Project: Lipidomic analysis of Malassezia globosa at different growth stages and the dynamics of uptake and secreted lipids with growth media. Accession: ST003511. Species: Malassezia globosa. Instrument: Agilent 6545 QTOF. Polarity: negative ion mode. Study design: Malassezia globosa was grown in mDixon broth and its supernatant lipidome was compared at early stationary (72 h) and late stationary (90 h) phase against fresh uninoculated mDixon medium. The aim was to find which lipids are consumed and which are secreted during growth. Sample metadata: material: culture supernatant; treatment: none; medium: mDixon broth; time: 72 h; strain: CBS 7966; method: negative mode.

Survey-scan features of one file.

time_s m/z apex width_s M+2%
1443 416.310 1.1e3 4 -
1443 119.053 1.1e3 5 -
1444 813.601 1.2e3 8 -
1444 531.319 1.8e3 15 -
1445 558.325 1.0e3 3 -
1445 559.311 1.3e3 4 -
1445 118.899 1.1e3 5 -
1445 297.154 9.5e2 6 -
1446 573.309 1.1e3 8 -
1446 517.321 1.7e3 7 -
1447 490.319 1.0e3 12 -
1447 768.624 1.0e3 16 -
1447 770.623 1.2e3 8 -
1447 414.327 9.8e2 8 -
1447 490.314 9.6e2 4 -
1447 543.317 1.4e3 18 -
1447 284.269 1.3e3 4 -
1448 501.308 1.1e3 8 -
1448 429.304 2.0e3 9 -
1448 163.004 9.9e2 15 -
1448 339.328 9.5e2 4 -
1448 504.302 1.1e3 6 -
1448 488.367 9.9e2 4 -
1449 412.312 1.4e3 5 -
1450 1824.430 1.8e3 14 -
1450 260.008 1.1e3 12 -
1450 1889.420 9.3e2 4 76
1450 430.272 2.2e3 10 -
1450 1675.392 9.3e2 8 -
1450 275.057 2.0e3 6 -
1450 165.001 1.9e3 7 -
1450 203.000 1.7e3 10 -
1450 1985.446 1.4e3 4 97
1450 117.000 1.3e3 5 -
1450 314.080 1.0e3 3 -
1450 1943.450 9.9e2 4 82
1451 190.004 2.2e3 4 -
1451 264.056 1.8e3 6 -
1451 103.058 1.1e3 5 -
1451 205.014 2.2e3 8 -
1451 1825.431 2.1e3 14 -
1451 277.055 2.0e3 4 -
1451 1677.392 1.7e3 7 -
1451 303.055 1.5e3 3 -
1451 1828.429 1.4e3 10 -
1451 305.104 1.4e3 3 -
1451 202.002 1.1e3 9 -
1451 172.064 1.9e3 3 -
1451 173.061 1.9e3 2 -
1451 276.057 1.6e3 3 -
1451 405.100 1.4e3 2 -
1451 289.109 1.2e3 3 -
1451 157.011 1.1e3 3 -
1451 304.108 1.1e3 4 -
1451 189.021 1.1e3 13 -
1451 231.048 9.9e2 4 -
1452 318.104 2.5e3 4 -
1452 217.053 2.4e3 4 -
1452 114.005 1.7e3 6 -
1452 374.112 1.1e3 4 -
1452 1530.353 9.7e2 32 -
1452 164.004 9.4e2 5 -
1452 1176.782 2.4e3 5 26
1452 1676.394 1.3e3 33 -
1452 129.020 1.3e3 5 -
1452 404.103 1.2e3 3 -
1452 1754.408 1.1e3 34 -
1452 479.288 1.0e3 3 -
1452 263.058 1.0e3 6 -
1452 390.107 9.6e2 2 -
1452 201.056 2.0e3 6 -
1452 289.058 1.8e3 7 -
1452 1602.374 1.5e3 11 -
1452 200.060 1.5e3 4 -
1452 146.012 1.5e3 2 -
1452 317.107 1.3e3 4 -
1452 156.014 1.1e3 6 -
1453 129.000 2.1e3 4 -
1453 216.054 1.2e3 6 -
1453 431.035 1.1e3 2 -
1453 274.060 1.6e3 6 -
1453 1829.422 1.0e3 6 -
1453 608.465 1.0e3 9 -
1454 444.322 1.8e3 16 -
1454 428.272 1.7e3 9 -
1454 313.218 1.7e3 11 -
1454 202.019 1.1e3 15 -
1454 369.303 1.0e3 8 -
1454 246.066 9.4e2 7 -
1454 167.038 9.9e2 4 -
1454 149.009 1.8e3 8 -
1454 102.005 1.2e3 7 -
1455 500.365 2.1e3 16 -
1455 134.865 1.8e3 2 -
1455 241.058 1.8e3 5 -
1455 559.313 1.5e3 18 -
1455 659.401 2.4e3 16 -
1455 475.314 1.3e3 23 -
1456 218.928 1.6e3 2 -
1456 412.312 1.5e3 12 -
1456 488.367 9.8e2 11 -
1456 335.012 9.6e2 10 -
1457 157.014 1.5e3 8 -
1457 503.320 1.3e3 12 -
1457 557.365 9.8e2 8 -
1457 399.293 1.4e3 13 -
1457 146.012 9.5e2 5 -
1458 414.326 1.2e3 5 -
1458 543.314 1.1e3 13 -
1458 502.365 1.5e3 12 -
1458 769.621 1.4e3 7 -
1458 503.303 9.8e2 4 -
1458 573.310 9.4e2 6 -
1458 446.320 2.1e3 17 -
1458 177.002 1.2e3 11 -
1458 428.307 1.2e3 24 -
1459 514.325 2.2e3 10 -
1459 143.901 2.0e3 11 -
1459 403.307 9.6e2 12 -
1460 755.625 2.0e3 9 -
1460 116.928 1.7e3 6 -
1460 528.452 1.3e3 7 -
1460 502.324 1.2e3 6 -
1460 231.014 1.0e3 2 -
1460 564.346 1.0e3 15 -
1460 134.894 2.3e3 12 -
1460 431.301 1.2e3 14 -
1460 504.301 9.9e2 12 -
1460 443.319 1.5e3 5 -
1460 419.322 9.5e2 13 -
1461 472.316 2.2e3 25 -
1461 418.326 2.0e3 27 -
1461 414.312 2.0e3 11 -
1461 471.333 1.1e3 5 -
1461 527.449 2.4e3 16 -
1461 1053.889 1.9e3 4 40
1461 430.306 1.2e3 12 -
1462 462.314 1.7e3 11 -
1462 136.891 1.4e3 6 -
1462 756.627 1.3e3 7 -
1462 414.328 1.1e3 4 -
1462 415.314 2.4e3 3 -
1462 460.332 1.9e3 4 -
1462 517.324 1.3e3 3 -
1462 1963.439 9.6e2 3 -
1463 1992.451 1.2e3 3 -
1463 255.234 1.2e3 7 -
1463 1967.437 9.8e2 3 56
1463 399.312 1.5e3 33 -
1463 1753.409 1.3e3 19 -
1463 203.000 1.5e3 9 -
1463 326.188 1.4e3 3 -
1463 557.371 1.1e3 12 -
1463 257.938 1.1e3 10 -
1463 1749.408 9.7e2 33 -
1464 176.005 1.1e3 4 -
1464 217.053 2.1e3 5 -
1464 157.015 1.9e3 3 -
1464 275.057 1.8e3 8 -
1464 261.004 1.3e3 6 -
1464 391.103 1.2e3 3 -
1464 543.298 1.1e3 7 -
1464 608.464 1.1e3 7 -
1464 247.062 1.1e3 5 -
1465 305.104 2.1e3 4 -
1465 190.004 2.0e3 5 -
1465 186.007 1.6e3 4 -
1465 220.053 1.5e3 5 -
1465 289.109 1.3e3 5 -
1465 263.059 1.2e3 6 -
1465 206.013 1.1e3 3 -
1465 199.060 1.1e3 3 -
1465 1679.391 1.1e3 33 -
1465 375.108 1.0e3 4 -
1465 276.058 1.9e3 5 -
1465 173.061 1.8e3 5 -
1465 374.111 1.0e3 4 -
1465 264.056 2.1e3 5 -
1465 201.056 1.9e3 4 -
1465 132.013 1.7e3 6 -
1465 117.000 1.4e3 3 -
1465 405.099 1.2e3 4 -
1465 146.012 1.2e3 8 -
1465 246.065 9.7e2 15 -
1466 317.107 1.7e3 3 -
1466 146.992 1.5e3 2 -
1466 288.112 1.4e3 4 -
1466 557.353 1.2e3 6 -
1466 304.107 1.1e3 6 -
1466 403.106 1.1e3 4 -
1466 390.106 1.1e3 5 -
1466 297.244 9.3e2 20 -
1466 303.055 1.9e3 5 -
1466 607.460 1.9e3 25 -
1466 714.626 1.0e3 9 -
1466 530.468 1.7e3 5 -
1466 202.002 1.1e3 7 -
1466 479.287 1.0e3 4 -
1467 404.103 2.1e3 4 -
1467 112.007 1.7e3 5 -
1467 189.022 9.5e2 10 -
1467 713.623 1.8e3 14 -
1467 685.546 1.2e3 8 -
1467 218.993 1.0e3 3 -
1467 1455.334 9.8e2 17 -
1467 114.005 1.9e3 10 -
1467 129.054 1.0e3 7 -
1468 1605.372 9.9e2 26 -
1468 428.307 1.2e3 6 -
1468 167.038 1.1e3 3 -
1468 223.044 9.7e2 3 -
1468 221.155 1.1e3 7 -
1469 142.925 1.1e3 7 -
1469 357.015 1.0e3 20 -
1469 1529.353 1.3e3 31 -
1469 1753.410 1.2e3 18 -
1469 448.317 9.7e2 6 -
1470 502.323 9.8e2 6 -
1470 205.998 9.5e2 3 -
1470 299.046 1.5e3 7 -
1470 1750.412 1.3e3 36 -
1470 119.052 1.2e3 2 -
1470 516.323 1.1e3 7 -
1470 473.366 9.4e2 7 -
1470 298.049 2.5e3 6 -
1471 485.317 2.5e3 5 -
1471 143.901 1.9e3 9 -
1471 414.328 1.5e3 4 -
1471 294.181 1.2e3 23 -
1471 462.332 1.1e3 6 -
1471 236.105 1.1e3 3 -
1471 429.304 2.0e3 7 -
1471 1752.410 1.6e3 33 -
1471 443.302 1.1e3 4 -
1472 462.313 1.1e3 7 -
1472 755.625 1.6e3 4 -
1472 510.320 1.4e3 13 -
1472 462.322 1.0e3 8 -
1472 419.321 9.8e2 15 -
1472 447.315 2.4e3 7 -
1472 166.041 2.4e3 3 -
1472 500.365 2.0e3 7 -
1472 1751.411 1.8e3 36 -
1472 1603.372 1.4e3 25 -
1472 335.013 1.4e3 1 -
1472 460.333 1.3e3 2 -
1472 412.313 1.0e3 7 -
1473 239.076 1.1e3 6 -
1473 1528.355 1.0e3 30 -
1473 431.034 9.3e2 3 -
1473 559.319 9.3e2 6 -
1473 315.077 1.6e3 10 -
1474 191.015 1.9e3 15 -
1474 132.996 1.2e3 2 -
1474 374.111 9.8e2 5 -
1474 201.056 2.2e3 3 -
1474 305.105 2.0e3 4 -
1474 764.602 1.9e3 25 -
1474 303.055 1.8e3 7 -
1474 304.107 1.6e3 3 -
1474 190.019 1.6e3 6 -
1474 175.003 1.5e3 4 -
1474 404.102 1.5e3 3 -
1474 317.107 1.4e3 4 -
1474 118.996 1.1e3 8 -
1474 375.107 9.8e2 2 -
1474 117.000 2.0e3 3 -
1474 173.061 1.8e3 5 -
1474 216.054 1.6e3 4 -
1474 479.290 1.0e3 3 -
1474 405.099 9.7e2 8 -
1475 114.005 2.1e3 4 -
1475 289.109 1.8e3 4 -
1475 288.112 1.5e3 2 -
1475 172.064 1.4e3 5 -
1475 403.105 1.1e3 5 -
1475 190.004 2.0e3 3 -
1475 202.019 1.1e3 3 -
1475 161.005 9.5e2 11 -
1475 953.663 1.4e3 15 -
1475 156.014 1.3e3 6 -
1475 390.105 1.1e3 9 -
1475 161.044 1.0e3 2 -
1476 147.009 2.0e3 5 -
1476 567.381 1.9e3 32 -
1476 225.026 1.8e3 13 -
1476 1028.872 1.0e3 27 -
1476 165.001 2.0e3 17 -
1476 260.008 1.0e3 11 -
1476 415.322 1.9e3 4 -
1476 955.664 9.3e2 18 -
1477 443.320 1.1e3 5 -
1477 207.010 9.6e2 8 -
1477 271.988 1.1e3 22 -
1477 242.177 2.0e3 9 -
1477 132.868 1.6e3 10 -
1477 445.086 1.5e3 3 -
1478 414.311 1.3e3 5 -
1478 1678.396 1.1e3 3 -
1478 455.286 1.1e3 5 -
1478 147.064 9.5e2 6 -
1478 460.334 1.2e3 5 -
1478 399.293 1.1e3 6 -
1478 337.206 2.3e3 22 -
1478 460.317 2.2e3 5 -
1478 381.233 1.4e3 15 -
1478 954.665 1.1e3 18 -
1478 412.311 1.0e3 6 -
1478 462.330 1.0e3 4 -
1478 475.315 9.3e2 9 -
1479 163.004 1.2e3 18 -
1479 309.174 1.1e3 23 -
1479 731.627 1.1e3 4 -
1479 415.315 2.4e3 4 -
1479 447.315 2.3e3 5 -
1479 461.328 1.6e3 6 -
1479 265.149 1.4e3 2 -
1479 501.363 2.2e3 5 -
1479 429.303 1.4e3 5 -
1479 136.862 1.1e3 2 -
1480 421.227 1.2e3 8 -
1480 239.075 9.7e2 3 -
1480 730.621 2.3e3 58 -
1480 113.003 2.1e3 19 -
1480 176.005 1.0e3 2 -
1480 477.236 1.0e3 9 -
1480 726.646 9.4e2 24 -
1480 236.106 1.2e3 3 -
1480 1647.987 1.2e3 22 -
1480 443.301 9.6e2 7 -
1481 172.064 1.6e3 5 -
1481 274.062 1.6e3 4 -
1481 404.102 1.3e3 4 -
1481 161.006 9.7e2 5 -
1481 217.053 2.3e3 4 -
1481 275.057 1.8e3 4 -
1481 274.059 1.5e3 6 -
1481 292.055 1.4e3 4 -
1481 701.587 1.2e3 4 -
1481 117.000 1.7e3 4 -
1481 146.991 1.3e3 2 -
1482 200.059 1.8e3 3 -
1482 317.107 1.7e3 4 -
1482 203.000 1.6e3 21 -
1482 118.996 9.9e2 6 -
1483 128.001 1.5e3 7 -
1483 162.007 9.9e2 10 -
1483 713.577 1.1e3 13 -
1483 312.173 9.4e2 4 -
1483 415.322 2.1e3 4 -
1483 454.292 1.9e3 29 -
1484 157.012 9.3e2 5 -
1484 134.865 1.8e3 3 -
1484 446.086 9.4e2 2 -
1485 487.364 1.6e3 4 -
1485 709.649 1.5e3 14 -
1485 167.038 1.4e3 7 -
1485 503.322 1.0e3 10 -
1485 725.643 1.8e3 10 -
1485 104.001 1.4e3 3 -
1485 493.340 1.0e3 6 -
1485 373.064 1.2e3 4 -
1485 170.833 1.1e3 3 -
1486 292.056 1.6e3 25 -
1487 264.055 2.4e3 5 -
1487 173.061 1.9e3 4 -
1487 274.060 1.7e3 2 -
1487 117.000 1.7e3 3 -
1487 304.107 1.6e3 6 -
1487 405.098 1.0e3 3 -
1487 161.006 9.9e2 4 -
1487 340.204 9.4e2 7 -
1487 318.104 2.3e3 4 -
1487 204.018 2.1e3 4 -
1487 157.014 1.4e3 4 -
1487 279.049 9.9e2 6 -
1488 263.058 1.5e3 6 -
1488 136.892 1.1e3 3 -
1489 1972.469 1.2e3 3 -
1489 458.302 1.0e3 4 -
1489 461.328 1.2e3 4 -
1489 460.316 1.5e3 3 -
1490 189.022 1.5e3 2 -
1491 139.007 2.5e3 5 -
1491 289.108 1.7e3 2 -
1491 288.113 1.3e3 7 -
1491 129.054 1.2e3 2 -
1491 201.056 1.7e3 2 -
1492 146.012 1.8e3 2 -
1492 102.005 1.4e3 1 -
1492 260.007 1.0e3 2 -
1492 265.149 1.3e3 2 -
1492 218.993 1.1e3 4 -
1493 458.317 1.1e3 3 -
1493 567.380 1.1e3 5 -
1494 1027.869 1.3e3 8 -
1494 747.619 1.3e3 32 -
1494 488.312 1.7e3 3 -
1494 418.326 1.1e3 2 -
1495 471.382 2.0e3 53 -
